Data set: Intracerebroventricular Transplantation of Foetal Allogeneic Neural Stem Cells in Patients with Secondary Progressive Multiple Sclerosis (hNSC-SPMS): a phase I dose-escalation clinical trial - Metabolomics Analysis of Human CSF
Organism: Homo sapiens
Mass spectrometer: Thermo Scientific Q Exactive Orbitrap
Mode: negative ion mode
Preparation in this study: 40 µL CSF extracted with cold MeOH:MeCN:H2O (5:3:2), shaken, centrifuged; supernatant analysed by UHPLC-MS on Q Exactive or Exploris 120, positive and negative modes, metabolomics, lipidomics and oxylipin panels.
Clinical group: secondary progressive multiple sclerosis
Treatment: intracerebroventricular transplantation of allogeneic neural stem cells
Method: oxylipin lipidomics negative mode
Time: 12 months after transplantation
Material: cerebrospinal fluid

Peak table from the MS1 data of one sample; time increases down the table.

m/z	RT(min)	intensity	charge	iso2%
347.0111	3.91	3.0e4	-	-
271.0131	3.91	2.7e4	-	-
159.0084	3.91	2.5e4	-	-
444.9956	3.91	2.3e4	-	-
150.9877	3.92	1.6e5	-	-
371.8111	3.92	4.8e4	-	-
249.1492	3.92	4.4e4	-	-
355.0353	3.92	2.6e4	-	-
375.0599	3.93	1.0e5	-	-
222.6830	3.93	5.1e4	-	-
429.0472	3.93	4.3e4	-	-
417.0716	3.93	2.8e4	-	-
224.0321	3.93	1.1e5	-	-
435.0821	3.93	1.0e5	1	17
479.1082	3.93	6.7e4	1	-
150.0118	3.93	4.4e4	-	-
283.1551	3.93	3.6e4	-	-
370.3172	3.93	2.7e4	-	-
431.0327	3.94	2.5e5	1	16
282.9948	3.94	1.3e5	-	-
335.0032	3.94	6.3e4	-	-
249.9781	3.94	3.4e4	-	-
337.0002	3.94	3.0e4	-	-
527.0205	3.94	2.7e5	1	30
436.9700	3.94	7.9e4	-	-
562.9974	3.94	3.8e4	-	-
303.0201	3.94	2.6e4	-	-
573.0265	3.94	2.4e4	-	-
509.0095	3.94	2.2e4	-	-
595.0081	3.94	2.2e4	-	-
271.1916	3.95	1.1e5	-	-
266.1035	3.95	8.6e4	-	-
391.2702	3.96	5.0e4	1	-
529.2052	3.96	3.7e4	-	-
507.2234	3.96	2.1e5	1	-
358.9932	3.96	3.7e4	-	-
291.0159	3.98	1.6e5	-	-
269.2123	3.98	1.6e5	-	-
233.0280	3.98	1.1e5	-	-
421.0301	3.98	8.7e4	1	-
320.1901	3.98	7.3e4	-	-
411.0010	3.98	2.6e4	-	-
292.0148	3.98	2.4e4	-	-
377.0209	3.98	3.4e4	-	-
285.2072	3.99	2.5e5	1	-
375.0245	3.99	1.9e5	-	-
307.1905	3.99	6.4e4	1	-
284.9743	4.00	4.7e4	-	-
447.3114	4.01	8.2e4	1	-
389.2546	4.01	2.2e4	-	-
345.0681	4.02	1.3e5	1	-
226.0064	4.02	8.6e4	-	-
501.0515	4.02	6.7e4	-	-
493.0692	4.02	4.7e4	-	-
503.0484	4.02	4.6e4	-	-
257.2122	4.02	4.5e4	-	-
687.3177	4.02	1.1e5	1	-
297.5802	4.03	2.2e5	1	-
312.5065	4.03	2.2e5	-	-
558.0170	4.03	1.7e5	1	15
296.5181	4.03	1.3e5	-	-
416.0014	4.03	1.3e5	1	-
239.0228	4.03	1.0e5	-	-
282.9945	4.03	9.0e4	-	-
264.9829	4.03	8.3e4	-	-
413.0029	4.03	7.8e4	-	-
455.9854	4.03	3.8e4	-	-
433.0118	4.03	3.2e4	-	-
335.1170	4.03	3.1e4	-	-
139.0864	4.03	2.3e4	-	-
579.9990	4.03	2.1e4	-	-
179.0817	4.03	2.1e4	-	-
301.0408	4.03	3.3e5	-	-
224.0314	4.03	2.9e5	-	-
316.0574	4.03	2.6e5	-	-
381.0535	4.03	1.8e5	1	27
317.0544	4.03	1.7e5	-	-
296.5114	4.03	1.7e5	-	-
133.0678	4.03	1.6e5	-	-
138.0259	4.03	1.2e5	-	-
159.0084	4.03	1.0e5	-	-
281.0153	4.03	9.9e4	-	-
458.9682	4.03	7.0e4	-	-
227.0039	4.03	6.7e4	-	-
353.0491	4.03	5.1e4	-	-
157.0972	4.03	4.3e4	-	-
361.0629	4.03	4.0e4	-	-
403.1104	4.03	3.9e4	-	-
151.0784	4.03	3.9e4	-	-
314.4905	4.03	3.9e4	-	-
456.9679	4.03	3.7e4	-	-
341.0741	4.03	3.5e4	-	-
452.9702	4.03	2.8e4	-	-
287.2224	4.03	2.7e4	-	-
415.0023	4.03	2.7e4	-	-
269.1763	4.03	2.3e4	-	-
474.9632	4.03	2.3e4	-	-
596.1212	4.03	2.2e4	-	-
116.0241	4.03	2.2e4	-	-
312.4974	4.04	1.9e5	-	-
680.0755	4.04	1.1e5	1	33
277.1442	4.04	6.4e4	-	-
343.0526	4.04	4.9e4	-	-
455.9688	4.04	4.6e4	-	-
226.9865	4.04	4.0e4	-	-
270.2153	4.04	3.9e4	-	-
157.1222	4.04	3.0e4	-	-
683.0752	4.04	3.0e4	-	-
238.9312	4.04	2.2e4	-	-
429.0474	4.04	2.1e4	-	-
403.0484	4.04	2.1e4	-	-
298.5035	4.04	2.1e4	-	-
431.3161	4.04	2.0e4	-	-
240.0635	4.04	1.4e5	-	-
451.0226	4.04	1.3e5	1	-
435.2957	4.04	7.5e4	-	-
201.1489	4.04	4.4e4	-	-
153.0576	4.04	3.4e4	-	-
127.0369	4.04	3.4e4	-	-
423.1927	4.04	3.1e4	-	-
482.9901	4.04	2.8e4	-	-
458.0006	4.05	7.3e4	-	-
525.0409	4.05	4.3e4	-	-
118.9256	4.05	4.0e4	-	-
437.2906	4.05	3.8e4	-	-
391.2847	4.05	3.6e4	-	-
117.0179	4.05	2.4e4	-	-
213.1128	4.06	2.3e4	-	-
495.0487	4.07	3.2e5	1	20
449.0431	4.07	1.9e5	1	22
485.0196	4.07	4.0e4	-	-
102.9554	4.07	3.9e4	-	-
259.1186	4.07	3.4e4	-	-
487.0173	4.07	2.7e4	-	-
541.0364	4.07	4.0e4	-	-
385.0812	4.07	3.0e4	-	-
293.1801	4.08	5.5e4	-	-
241.1191	4.08	2.0e4	-	-
223.3759	4.08	5.0e4	-	-
239.4457	4.08	2.5e4	-	-
393.1045	4.08	2.0e4	-	-
571.1118	4.09	2.9e4	-	-
573.1091	4.09	2.0e4	-	-
215.1647	4.10	8.1e4	1	-
371.2441	4.10	5.6e4	-	-
277.1808	4.10	7.5e4	1	-
315.1811	4.10	4.9e4	-	-
569.1712	4.11	1.1e5	1	-
302.0224	4.11	3.6e4	-	-
209.0122	4.11	3.5e4	-	-
301.0231	4.12	2.8e5	-	-
431.0327	4.12	2.2e5	1	21
285.2072	4.12	1.5e5	1	-
419.0509	4.12	1.5e5	1	19
425.0534	4.12	1.1e5	1	58
315.0216	4.12	1.0e5	-	-
747.3757	4.12	8.8e4	1	-
247.1701	4.12	7.3e4	-	-
367.0140	4.12	4.2e4	-	-
289.9368	4.12	3.7e4	-	-
307.1894	4.12	2.6e4	-	-
309.2069	4.12	2.2e4	-	-
303.0027	4.12	2.1e4	-	-
441.0483	4.12	2.0e4	-	-
329.0733	4.12	4.4e4	-	-
391.2854	4.13	1.1e5	1	-
525.0412	4.13	6.0e4	1	32
434.9910	4.13	2.8e4	-	-
431.3172	4.14	5.8e4	1	-
477.3228	4.14	3.1e4	-	-
475.3065	4.15	1.8e5	1	-
497.2887	4.15	1.2e5	1	-
393.1510	4.15	8.5e4	-	-
465.2775	4.15	4.8e4	-	-
315.1344	4.15	4.0e4	-	-
300.2181	4.15	3.7e4	-	-
487.2595	4.15	2.9e4	-	-
127.0388	4.15	2.4e4	-	-
387.1337	4.15	2.3e4	-	-
317.1063	4.15	2.2e4	-	-
371.1564	4.15	2.1e4	-	-
277.1445	4.16	8.2e4	-	-
311.0629	4.16	5.0e4	1	-
204.9398	4.16	2.4e4	-	-
283.2281	4.16	2.0e4	-	-
303.9885	4.16	3.5e4	-	-
423.0094	4.18	2.0e5	1	14
232.9244	4.18	1.1e5	-	-
387.2390	4.18	6.3e4	1	-
627.0368	4.18	6.3e4	1	40
350.9697	4.18	6.1e4	-	-
305.9635	4.18	4.5e4	-	-
284.9743	4.18	3.5e4	-	-
530.0494	4.18	2.7e4	-	-
581.0474	4.18	2.5e4	-	-
453.0370	4.18	2.2e4	-	-
467.0535	4.18	2.0e4	-	-
503.0307	4.18	3.1e5	1	53
513.0592	4.18	3.0e5	1	23
304.9643	4.18	2.1e5	-	-
557.0855	4.18	7.2e4	1	24
495.0489	4.18	7.0e4	1	25
512.9784	4.18	6.2e4	1	-
347.0114	4.18	4.0e4	-	-
434.9624	4.18	3.7e4	-	-
274.9718	4.18	3.6e4	-	-
507.0280	4.18	3.2e4	1	-
306.9610	4.18	2.9e4	-	-
517.0308	4.18	2.1e4	-	-
307.1586	4.20	1.3e5	1	17
385.3073	4.20	2.9e4	-	-
271.2280	4.20	1.1e5	1	-
795.3756	4.20	3.1e4	1	-
507.2235	4.21	4.6e4	-	-
333.1367	4.22	1.4e5	-	-
222.6831	4.22	5.4e4	-	-
292.9952	4.22	2.5e4	-	-
301.0231	4.23	3.0e5	-	-
425.0533	4.23	1.8e5	1	49
226.9865	4.23	7.3e4	-	-
367.0139	4.23	4.4e4	-	-
302.0223	4.23	4.1e4	-	-
479.1082	4.23	3.2e4	-	-
439.0536	4.23	2.8e4	-	-
349.0552	4.24	8.5e4	1	51
283.0859	4.24	8.1e4	-	-
291.0160	4.24	7.8e4	-	-
233.0279	4.24	5.4e4	-	-
381.0536	4.24	2.4e4	-	-
284.0852	4.24	2.0e4	-	-
173.0297	4.24	2.3e4	-	-
383.2415	4.25	1.7e5	1	-
249.9781	4.25	3.3e4	-	-
323.1065	4.25	3.3e4	-	-
373.2127	4.25	2.9e4	-	-
334.1387	4.25	2.6e4	-	-
451.2291	4.25	2.6e4	-	-
351.2308	4.25	2.2e4	-	-
243.1965	4.25	4.1e4	-	-
319.1224	4.25	2.7e4	-	-
517.0308	4.25	2.5e4	-	-
240.0634	4.26	7.1e4	-	-
559.3852	4.26	6.9e4	1	-
223.3750	4.27	8.1e4	-	-
365.1404	4.27	7.1e4	1	-
313.2384	4.27	6.3e4	-	-
284.9743	4.27	6.0e4	-	-
239.4451	4.27	2.8e4	-	-
167.0192	4.27	2.5e5	-	-
499.0723	4.27	2.3e5	1	55
509.1004	4.27	1.8e5	1	24
463.0955	4.27	1.5e5	1	28
553.1269	4.27	4.7e4	1	-
243.0355	4.27	4.5e4	-	-
168.0187	4.27	2.5e4	-	-
503.0658	4.27	2.4e4	-	-
229.1803	4.28	3.6e4	-	-
130.9824	4.28	2.1e4	-	-
375.0244	4.29	1.3e5	1	16
357.0137	4.29	1.2e5	-	-
409.0219	4.29	7.2e4	1	52
377.0389	4.29	3.2e4	-	-
393.1048	4.29	3.1e4	-	-
404.3380	4.29	2.9e4	-	-
441.0328	4.29	2.8e4	-	-
527.0205	4.29	3.2e5	1	30
297.2435	4.29	2.5e5	1	-
436.9703	4.29	8.5e4	1	27
573.0261	4.29	8.2e4	1	27
311.2228	4.29	7.9e4	-	-
562.9972	4.29	4.6e4	1	67
595.0081	4.29	3.6e4	1	-
365.2309	4.29	2.7e4	-	-
359.0105	4.29	2.4e4	-	-
509.0096	4.29	2.3e4	-	-
346.9199	4.29	2.2e4	-	-
171.1381	4.29	2.2e4	-	-
505.0513	4.30	3.8e4	-	-
195.0143	4.30	3.1e4	-	-
222.6792	4.31	6.8e4	-	-
299.2230	4.31	4.2e4	-	-
365.0345	4.31	4.2e4	-	-
485.0201	4.31	3.5e4	1	64
282.9948	4.31	8.2e4	-	-
307.0471	4.31	5.6e4	-	-
433.0118	4.32	2.8e4	-	-
479.0170	4.32	2.2e4	-	-
526.0416	4.33	2.6e4	-	-
472.3391	4.33	2.1e4	-	-
313.6558	4.34	1.7e5	1	14
317.0713	4.34	1.6e5	-	-
627.1644	4.34	1.5e5	1	38
415.3180	4.34	7.8e4	1	-
312.5069	4.34	7.2e4	-	-
403.1103	4.34	5.1e4	-	-
525.0411	4.34	4.2e4	-	-
292.9950	4.34	3.2e4	-	-
359.7932	4.34	3.0e4	-	-
537.1132	4.34	2.3e4	-	-
312.4983	4.34	1.1e5	-	-
269.0339	4.34	1.0e5	-	-
277.1841	4.34	7.8e4	-	-
242.0377	4.34	6.4e4	-	-
381.0535	4.34	6.1e4	1	34
425.0535	4.34	6.1e4	-	-
519.1031	4.34	4.8e4	1	-
416.0018	4.34	3.8e4	1	-
558.0176	4.34	3.8e4	-	-
363.0766	4.34	3.3e4	-	-
313.4960	4.34	2.9e4	-	-
353.0489	4.34	2.6e4	-	-
417.1252	4.34	2.6e4	-	-
413.0028	4.34	2.3e4	-	-
117.0543	4.35	1.5e5	-	-
463.0591	4.35	1.3e5	1	29
459.0069	4.35	6.7e4	-	-
517.0462	4.35	6.7e4	1	56
437.0247	4.35	4.3e4	-	-
318.9802	4.35	3.4e4	-	-
527.0752	4.35	2.7e4	-	-
379.1561	4.35	2.3e4	-	-
456.3447	4.35	2.3e4	-	-
415.0036	4.35	2.2e4	-	-
409.2725	4.36	8.3e4	1	39
585.0987	4.36	1.3e5	1	32
299.2586	4.36	4.2e4	-	-
629.1260	4.36	2.1e4	-	-
225.0071	4.37	3.1e5	-	-
521.0825	4.37	2.6e5	1	32
300.0255	4.37	2.5e5	-	-
301.0231	4.37	1.8e5	-	-
575.0698	4.37	8.8e4	1	62
448.0644	4.37	8.3e4	-	-
567.0881	4.37	3.1e4	-	-
367.0141	4.37	2.6e4	-	-
407.2568	4.38	1.0e5	-	-
226.0066	4.38	5.6e4	-	-
166.2623	4.40	3.3e5	-	-
137.0263	4.40	2.9e5	-	-
377.2728	4.40	2.9e5	1	-
357.0137	4.40	2.7e5	-	-
165.8150	4.40	2.2e5	-	-
152.9670	4.40	1.3e5	-	-
233.0279	4.40	1.2e5	-	-
632.0360	4.40	1.1e5	1	-
140.0705	4.40	1.1e5	-	-
212.0450	4.40	9.0e4	-	-
165.5554	4.40	8.0e4	-	-
118.9596	4.40	7.3e4	-	-
133.9847	4.40	3.0e5	-	-
168.0189	4.40	2.4e5	-	-
166.8099	4.40	1.5e5	-	-
136.9719	4.40	1.2e5	-	-
165.4937	4.40	1.0e5	-	-
358.9930	4.40	9.4e4	-	-
315.0579	4.40	8.6e4	-	-
153.0019	4.41	2.4e5	-	-
165.8182	4.41	1.9e5	-	-
179.0189	4.41	1.2e5	-	-
477.1287	4.41	9.7e4	-	-
151.9872	4.41	9.0e4	-	-
132.9757	4.41	8.3e4	-	-
136.0466	4.41	7.6e4	-	-
209.3821	4.41	6.9e4	-	-
147.0292	4.41	2.9e5	-	-
376.0415	4.41	2.0e5	-	-
427.0672	4.41	1.7e5	1	-
193.0351	4.41	1.1e5	-	-
164.5880	4.41	7.9e4	-	-
195.0143	4.41	7.9e4	-	-
455.0722	4.41	7.3e4	-	-
221.1542	4.42	3.0e5	-	-
240.0635	4.42	1.1e5	-	-
166.7748	4.42	7.0e4	-	-
136.0504	4.42	6.4e4	-	-
145.0494	4.42	6.1e4	-	-
154.0862	4.42	5.7e4	-	-
465.1106	4.42	5.1e4	-	-
447.0804	4.42	4.9e4	-	-
224.0314	4.42	2.0e5	-	-
432.0328	4.42	1.2e5	-	-
487.0214	4.42	7.8e4	-	-
185.1175	4.42	5.7e4	-	-
327.2540	4.43	2.9e5	1	-
349.2360	4.43	6.9e4	-	-
451.0226	4.43	5.3e4	-	-
166.0862	4.43	4.2e4	-	-
128.0340	4.43	3.7e4	-	-
134.0347	4.43	3.7e4	-	-
250.1447	4.43	9.2e4	-	-
226.0241	4.43	5.8e4	-	-
218.9818	4.43	5.4e4	-	-
323.1686	4.43	4.4e4	-	-
167.0814	4.43	4.0e4	-	-
310.1774	4.44	6.9e4	-	-
524.0618	4.44	5.9e4	-	-
463.2335	4.44	5.9e4	-	-
160.8918	4.44	4.1e4	-	-
532.0198	4.44	3.9e4	-	-
133.0395	4.44	3.2e4	-	-
